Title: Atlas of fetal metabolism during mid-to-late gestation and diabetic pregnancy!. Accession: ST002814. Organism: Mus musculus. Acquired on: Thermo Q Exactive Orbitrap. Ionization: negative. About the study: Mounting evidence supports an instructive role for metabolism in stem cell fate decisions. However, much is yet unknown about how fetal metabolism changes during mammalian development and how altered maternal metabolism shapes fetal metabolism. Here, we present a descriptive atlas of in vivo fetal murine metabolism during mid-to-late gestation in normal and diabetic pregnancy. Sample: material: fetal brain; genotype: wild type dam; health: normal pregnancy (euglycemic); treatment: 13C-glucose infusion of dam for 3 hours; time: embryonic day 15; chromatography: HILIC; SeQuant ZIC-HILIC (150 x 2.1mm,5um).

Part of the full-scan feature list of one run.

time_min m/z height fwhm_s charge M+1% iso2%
6.82 184.081 3.6e4 19 - - -
6.82 382.062 3.0e4 28 - - -
6.82 187.071 2.8e4 12 - - -
6.82 179.018 2.8e4 22 - - -
6.82 215.055 2.7e4 32 - - -
6.82 112.011 2.3e4 19 - - -
6.87 142.997 2.5e5 32 - - -
6.87 381.071 2.5e5 22 - - -
6.87 309.093 1.6e5 19 - - -
6.87 401.056 1.6e5 25 - - -
6.87 198.060 1.2e5 16 - - -
6.87 431.103 1.1e5 19 - - -
6.87 118.036 1.1e5 22 - - -
6.87 201.070 1.1e5 22 - - -
6.87 328.124 9.9e4 16 - - -
6.87 405.124 9.0e4 13 - - -
6.87 398.098 8.0e4 13 - - -
6.87 177.039 7.6e4 19 - - -
6.87 384.119 7.4e4 16 - - -
6.87 227.086 7.0e4 32 - - -
6.87 341.071 6.7e4 19 - - -
6.87 405.087 6.3e4 16 - - -
6.87 449.113 5.9e4 13 - - -
6.87 209.066 5.4e4 16 - - -
6.87 395.062 5.1e4 19 - - -
6.87 429.151 4.2e4 22 - - -
6.87 118.058 4.0e4 19 - - -
6.87 118.044 4.0e4 19 - - -
6.87 226.961 3.6e4 29 - - -
6.87 182.021 3.2e4 13 - - -
6.93 190.031 2.2e5 25 - - -
6.93 79.955 2.0e5 13 - - -
6.93 443.120 1.6e5 19 - - -
6.93 521.032 1.5e5 19 - - -
6.93 195.124 1.4e5 19 - - -
6.93 231.098 1.2e5 28 - - -
6.93 334.080 1.2e5 13 - - -
6.93 195.022 1.2e5 22 - - -
6.93 195.080 1.0e5 25 - - -
6.93 194.979 9.7e4 28 - - -
6.93 366.120 6.9e4 16 - - -
6.93 182.956 6.6e4 13 - - -
6.93 433.112 6.5e4 13 - - -
6.93 143.034 5.0e4 25 - - -
6.93 413.109 4.4e4 13 - - -
6.93 221.066 3.8e4 13 - - -
6.93 442.124 3.5e4 16 - - -
6.93 343.050 3.2e4 19 - - -
6.98 314.018 1.6e5 22 - - -
6.98 306.086 1.4e5 13 - - -
6.98 149.044 9.6e4 31 - - -
6.98 131.034 6.4e4 19 - - -
6.98 369.067 5.9e4 13 - - -
6.98 159.065 5.4e4 31 - - -
6.98 198.006 4.1e4 19 - - -
7.03 320.065 1.9e5 19 - - -
7.03 254.033 9.2e4 31 - - -
7.03 329.123 4.4e4 28 - - -
7.08 999.108 2.1e5 12 - - -
7.08 123.981 1.1e5 21 - - -
7.08 876.090 1.1e5 12 - - -
7.08 585.123 4.6e4 12 - - -
7.08 333.060 4.5e4 12 - - -
7.08 193.025 3.9e4 28 - - -
7.13 631.140 2.1e5 15 - - -
7.13 167.996 1.5e5 27 - - -
7.13 207.989 1.2e5 27 - - -
7.13 106.979 1.1e5 27 - - -
7.13 128.006 8.5e4 27 - - -
7.13 226.048 8.4e4 24 - - -
7.13 286.977 7.6e4 25 - - -
7.13 299.100 5.7e4 18 - - -
7.13 128.001 5.6e4 18 - - -
7.13 126.999 4.8e4 18 - - -
7.18 315.049 2.2e5 27 - - -
7.18 880.148 1.7e5 12 - - -
7.18 423.094 1.3e5 15 - - -
7.18 149.985 1.1e5 24 - - -
7.18 81.951 1.0e5 21 - - -
7.18 253.013 9.9e4 12 - - -
7.18 721.098 9.7e4 15 - - -
7.18 202.071 7.1e4 27 - - -
7.18 88.047 6.4e4 30 - - -
7.18 93.971 6.1e4 12 - - -
7.18 294.028 4.7e4 21 - - -
7.23 249.066 2.1e5 15 - - -
7.23 249.122 2.0e5 18 - - -
7.23 278.998 2.0e5 33 - - -
7.23 761.189 1.8e5 12 - - -
7.23 596.084 1.7e5 21 - - -
7.23 126.039 1.3e5 24 - - -
7.23 334.044 1.2e5 27 - - -
7.23 249.046 7.9e4 18 - - -
7.23 116.034 7.3e4 21 - - -
7.23 130.013 6.1e4 55 - - -
7.28 87.007 2.6e5 15 - - -
7.28 88.030 2.5e5 24 - - -
7.28 175.045 2.0e5 15 - - -
7.28 130.045 2.0e5 27 - - -
7.28 88.042 1.6e5 18 - - -
7.28 767.243 1.1e5 18 - - -
7.28 886.202 9.6e4 18 - - -
7.28 550.067 9.1e4 12 - - -
7.28 134.045 9.1e4 21 - - -
7.28 341.149 8.9e4 24 - - -
7.28 638.171 5.6e4 15 - - -
7.28 173.991 4.9e4 30 - - -
7.33 131.058 2.5e5 21 - - -
7.33 112.986 2.3e5 21 - - -
7.33 299.032 2.1e5 21 - - -
7.33 175.005 2.1e5 18 - - -
7.33 152.043 2.0e5 27 - - -
7.33 425.053 1.7e5 12 - - -
7.33 392.200 1.7e5 12 - - -
7.33 727.153 1.3e5 12 - - -
7.33 556.121 1.2e5 18 - - -
7.33 145.041 1.2e5 15 - - -
7.33 236.004 1.1e5 45 - - -
7.33 366.067 1.1e5 27 - - -
7.33 319.078 1.0e5 27 - - -
7.33 182.899 9.5e4 34 - - -
7.33 321.104 9.2e4 21 - - -
7.33 322.088 8.7e4 12 - - -
7.33 248.975 7.7e4 18 - - -
7.33 89.036 7.5e4 18 - - -
7.33 283.113 7.2e4 18 - - -
7.33 299.901 6.6e4 21 - - -
7.33 517.214 6.5e4 18 - - -
7.33 78.957 6.2e4 21 - - -
7.33 681.136 5.5e4 18 - - -
7.33 402.163 5.3e4 15 - - -
7.33 193.035 4.8e4 18 - - -
7.38 102.018 2.6e5 24 - - -
7.38 149.074 2.5e5 21 - - -
7.38 145.079 2.4e5 12 1 14 -
7.38 349.065 2.3e5 24 - - -
7.38 130.100 2.1e5 21 - - -
7.38 276.130 2.0e5 18 - - -
7.38 145.054 1.7e5 15 - - -
7.38 477.124 1.3e5 18 - - -
7.38 337.088 1.3e5 30 1 29 -
7.38 304.078 1.1e5 15 - - -
7.38 562.177 1.1e5 15 - - -
7.38 91.242 1.1e5 15 - - -
7.38 113.023 9.7e4 27 - - -
7.38 201.020 8.9e4 27 - - -
7.38 687.191 7.4e4 18 - - -
7.38 228.080 6.5e4 12 - - -
7.38 73.567 5.2e4 27 - - -
7.38 145.073 4.2e4 15 - - -
7.43 522.086 2.6e5 21 1 23 -
7.43 88.061 2.6e5 27 - - -
7.43 146.058 1.7e5 18 - - -
7.43 175.011 1.7e5 15 - - -
7.43 183.028 1.2e5 119 - - -
7.43 96.976 1.0e5 313 - - -
7.43 73.568 1.0e5 18 - - -
7.43 150.077 7.8e4 21 - - -
7.43 113.054 7.7e4 30 - - -
7.43 241.011 7.4e4 33 - - -
7.43 346.225 6.8e4 15 - - -
7.43 125.016 6.0e4 18 - - -
7.43 341.050 5.7e4 15 - - -
7.43 215.114 5.7e4 12 - - -
7.43 351.229 5.6e4 18 - - -
7.43 116.070 5.5e4 60 - - -
7.43 345.988 5.5e4 18 - - -
7.43 125.034 5.4e4 24 - - -
7.43 321.045 5.1e4 27 - - -
7.43 239.081 4.3e4 12 - - -
7.43 180.065 4.0e4 18 - - -
7.48 145.042 2.0e5 15 - - -
7.48 175.054 1.7e5 36 - - -
7.48 253.001 1.4e5 36 - - -
7.48 121.039 1.2e5 33 - - -
7.48 167.042 1.1e5 21 - - -
7.48 413.155 8.2e4 36 - - -
7.48 83.012 7.7e4 42 - - -
7.48 311.061 7.2e4 33 - - -
7.48 366.040 5.8e4 24 - - -
7.48 350.987 5.1e4 18 - - -
7.48 384.049 5.1e4 27 - - -
7.48 298.113 4.5e4 15 - - -
7.48 85.999 4.2e4 18 - - -
7.48 281.248 3.0e4 57 - - -
7.53 145.080 1.8e5 12 1 18 -
7.53 238.020 1.6e5 30 - - -
7.53 378.072 1.3e5 33 - - -
7.53 365.134 1.2e5 21 - - -
7.53 182.937 1.1e5 18 - - -
7.53 292.058 7.3e4 21 - - -
7.53 195.021 4.5e4 24 - - -
7.53 184.933 4.1e4 123 - - -
7.53 163.060 4.1e4 12 - - -
7.53 94.969 3.3e4 21 - - -
7.53 282.064 2.8e4 15 - - -
7.58 150.058 2.4e5 9 - - -
7.58 401.056 1.6e5 39 - - -
7.58 471.104 1.5e5 18 - - -
7.58 221.076 1.4e5 18 - - -
7.58 321.129 9.3e4 21 - - -
7.58 322.020 8.5e4 24 - - -
7.58 176.020 7.1e4 24 - - -
7.58 265.020 4.2e4 24 - - -
7.58 223.083 3.0e4 12 - - -
7.63 337.077 2.0e5 21 - - -
7.63 220.073 1.2e5 24 - - -
7.63 182.896 1.2e5 51 - - -
7.63 219.069 1.1e5 24 - - -
7.63 293.042 8.5e4 12 - - -
7.63 393.047 8.2e4 33 - - -
7.63 196.028 7.8e4 24 - - -
7.63 339.084 5.6e4 18 - - -
7.63 394.098 5.0e4 18 - - -
7.63 184.987 4.9e4 110 - - -
7.63 94.989 3.8e4 24 - - -
7.63 482.107 3.8e4 15 - - -
7.63 173.955 3.7e4 15 - - -
7.63 182.930 3.7e4 21 - - -
7.68 390.080 2.5e5 15 - - -
7.68 324.084 2.1e5 15 - - -
7.68 323.080 2.1e5 15 - - -
7.68 264.108 2.0e5 21 - - -
7.68 432.087 1.1e5 12 - - -
7.68 148.044 1.1e5 30 - - -
7.68 325.087 9.2e4 15 - - -
7.68 339.062 8.5e4 12 - - -
7.68 271.060 7.8e4 15 - - -
7.68 328.058 5.8e4 15 - - -
7.68 380.082 4.3e4 12 - - -
7.68 313.003 3.9e4 15 - - -
7.68 292.080 3.7e4 21 - - -
7.68 94.955 2.8e4 92 - - -
7.73 307.114 2.6e5 24 - - -
7.73 147.041 1.7e5 12 - - -
7.73 292.067 1.6e5 33 1 19 -
7.73 286.060 1.6e5 27 - - -
7.73 263.009 1.5e5 21 - - -
7.73 444.171 1.5e5 18 - - -
7.73 119.034 1.4e5 113 - - -
7.73 182.935 1.1e5 24 - - -
7.73 328.127 1.1e5 18 - - -
7.73 358.090 7.5e4 15 - - -
7.73 322.068 6.5e4 15 - - -
7.73 276.109 6.3e4 18 - - -
7.73 214.012 5.6e4 18 - - -
7.73 454.126 5.4e4 12 - - -
7.73 144.065 5.0e4 21 - - -
7.73 295.093 3.6e4 18 - - -
7.73 136.032 3.1e4 15 - - -
7.73 268.013 2.6e4 18 - - -
7.78 95.960 2.4e5 12 - - -
7.78 148.045 1.9e5 24 - - -
7.78 320.061 1.8e5 18 1 34 -
7.78 96.944 1.4e5 18 - - -
7.78 243.960 1.3e5 12 - - -
7.78 131.000 1.2e5 18 - - -
7.78 152.001 1.2e5 18 - - -
7.78 191.066 1.0e5 21 - - -
7.78 182.954 9.6e4 45 - - -
7.78 281.044 7.8e4 18 - - -
7.78 96.964 7.4e4 18 - - -
7.78 317.087 6.6e4 24 - - -
7.78 149.006 6.1e4 21 - - -
7.78 192.069 6.0e4 15 - - -
7.78 214.131 5.8e4 15 - - -
7.78 296.108 5.7e4 15 - - -
7.78 278.051 5.5e4 30 - - -
7.78 363.107 4.9e4 12 - - -
7.78 213.964 4.8e4 21 - - -
7.78 272.088 4.6e4 24 - - -
7.78 218.030 4.3e4 58 - - -
7.78 170.045 3.9e4 15 - - -
7.78 99.044 3.8e4 30 - - -
7.78 94.990 3.0e4 89 - - -
7.83 105.065 2.1e5 21 - - -
7.83 146.068 1.5e5 18 - - -
7.83 489.141 1.4e5 21 - - -
7.83 135.038 1.3e5 12 - - -
7.83 148.056 9.9e4 21 - - -
7.83 476.164 9.7e4 21 - - -
7.83 295.105 9.6e4 18 - - -
7.83 361.101 9.3e4 18 - - -
7.83 149.103 8.3e4 21 - - -
7.83 294.102 7.5e4 18 - - -
7.83 146.054 7.4e4 21 - - -
7.83 479.173 7.4e4 15 - - -
7.83 146.017 7.1e4 27 - - -
7.83 250.092 6.8e4 21 - - -
7.83 204.050 6.7e4 18 - - -
7.83 148.075 6.5e4 15 - - -
7.83 316.083 6.4e4 21 - - -
7.83 147.072 5.7e4 30 - - -
7.83 544.166 5.4e4 15 - - -
7.83 842.295 5.2e4 12 - - -
7.83 266.041 5.1e4 24 - - -
7.83 102.027 4.4e4 18 - - -
7.83 209.069 4.3e4 15 - - -
7.83 140.070 4.1e4 57 - - -
7.83 357.133 3.7e4 24 - - -
7.83 184.000 3.6e4 15 - - -
7.83 202.002 2.6e4 15 - - -
7.88 168.027 2.6e5 27 - - -
7.88 228.063 2.4e5 21 - - -
7.88 247.093 1.6e5 21 - - -
7.88 96.959 1.6e5 18 - - -
7.88 226.048 1.4e5 21 - - -
7.88 659.230 1.3e5 24 - - -
7.88 661.236 1.3e5 21 - - -
7.88 170.033 1.1e5 30 - - -
7.88 478.170 1.1e5 21 - - -
7.88 169.030 1.0e5 24 - - -
7.88 133.051 1.0e5 233 - - -
7.88 660.233 1.0e5 15 - - -
7.88 477.167 1.0e5 18 - - -
7.88 662.240 9.5e4 21 1 61 -
7.88 293.098 9.4e4 18 - - -
7.88 180.951 9.2e4 30 - - -
7.88 351.093 8.8e4 30 - - -
7.88 512.176 8.6e4 15 1 41 -
7.88 245.056 8.1e4 21 - - -
7.88 96.956 7.7e4 27 - - -
7.88 695.242 7.1e4 18 - - -
7.88 96.955 7.0e4 12 - - -
7.88 242.079 6.9e4 21 - - -
7.88 315.080 6.4e4 24 - - -
7.88 214.081 6.2e4 21 - - -
7.88 696.245 6.2e4 12 - - -
7.88 287.101 6.1e4 18 - - -
7.88 480.177 5.3e4 15 - - -
7.88 844.301 5.3e4 15 - - -
7.88 167.034 5.3e4 27 - - -
7.88 102.066 4.9e4 15 - - -
7.88 243.074 4.9e4 12 - - -
7.88 308.062 4.7e4 24 - - -
7.88 218.035 3.5e4 15 - - -
7.93 244.015 2.5e5 24 - - -
7.93 243.955 2.0e5 18 - - -
7.93 148.003 1.9e5 27 - - -
7.93 244.045 1.7e5 21 - - -
7.93 98.972 1.6e5 21 - - -
7.93 147.000 1.6e5 27 - - -
7.93 548.189 1.3e5 18 - - -
7.93 154.026 1.3e5 27 - - -
7.93 182.988 1.1e5 36 - - -
7.93 294.050 9.1e4 18 - - -
7.93 244.075 8.8e4 15 - - -
7.93 244.103 6.7e4 30 - - -
7.93 112.960 6.6e4 997 - - -
7.93 182.030 6.6e4 21 - - -
7.93 349.119 6.5e4 21 - - -
7.93 182.122 6.3e4 18 - - -
7.93 149.034 6.3e4 24 - - -
7.93 697.249 5.9e4 12 - - -
7.93 423.029 5.4e4 21 - - -
7.93 843.297 5.3e4 12 - - -
7.93 102.082 5.0e4 18 - - -
7.93 353.100 4.8e4 18 - - -
7.93 267.073 4.8e4 24 - - -
7.93 72.008 4.8e4 18 - - -
7.93 150.052 4.6e4 18 - - -
7.93 138.979 4.5e4 18 - - -
7.93 171.036 4.2e4 18 - - -
7.93 102.043 3.7e4 18 - - -
7.93 84.044 3.3e4 15 - - -
7.93 449.106 2.8e4 21 - - -
7.98 174.008 2.0e5 27 - - -
7.98 96.942 1.9e5 15 - - -
7.98 132.012 8.9e4 12 - - -
7.98 133.026 4.2e4 21 - - -
7.98 687.225 4.0e4 12 - - -
7.98 238.127 3.9e4 92 - - -
7.98 86.023 2.2e4 25 - - -
8.03 357.106 2.1e5 21 1 17 -
8.03 174.070 2.0e5 27 - - -
8.03 174.006 1.9e5 18 - - -
8.03 174.027 1.6e5 24 - - -
8.03 343.126 1.5e5 18 - - -
8.03 96.994 1.4e5 24 - - -
8.03 174.022 1.4e5 27 - - -
8.03 132.068 1.3e5 21 - - -
8.03 71.012 1.1e5 52 - - -
8.03 272.053 1.0e5 24 - - -
8.03 316.099 1.0e5 21 - - -
8.03 343.090 9.2e4 21 - - -
8.03 357.154 7.7e4 18 - - -
8.03 217.082 5.4e4 36 - - -
8.03 117.009 4.6e4 21 - - -
8.03 647.219 3.4e4 12 - - -
8.03 123.901 2.7e4 34 - - -
8.08 334.125 2.3e5 21 1 14 -
8.08 131.988 1.3e5 15 - - -
8.08 142.050 9.5e4 30 - - -
8.08 132.034 8.9e4 18 - - -
8.08 397.129 7.9e4 25 - - -
8.08 382.100 7.3e4 21 - - -
8.08 317.102 5.8e4 21 - - -
8.08 490.143 3.8e4 24 - - -
8.08 182.974 3.6e4 80 - - -
8.08 301.064 3.6e4 15 - - -
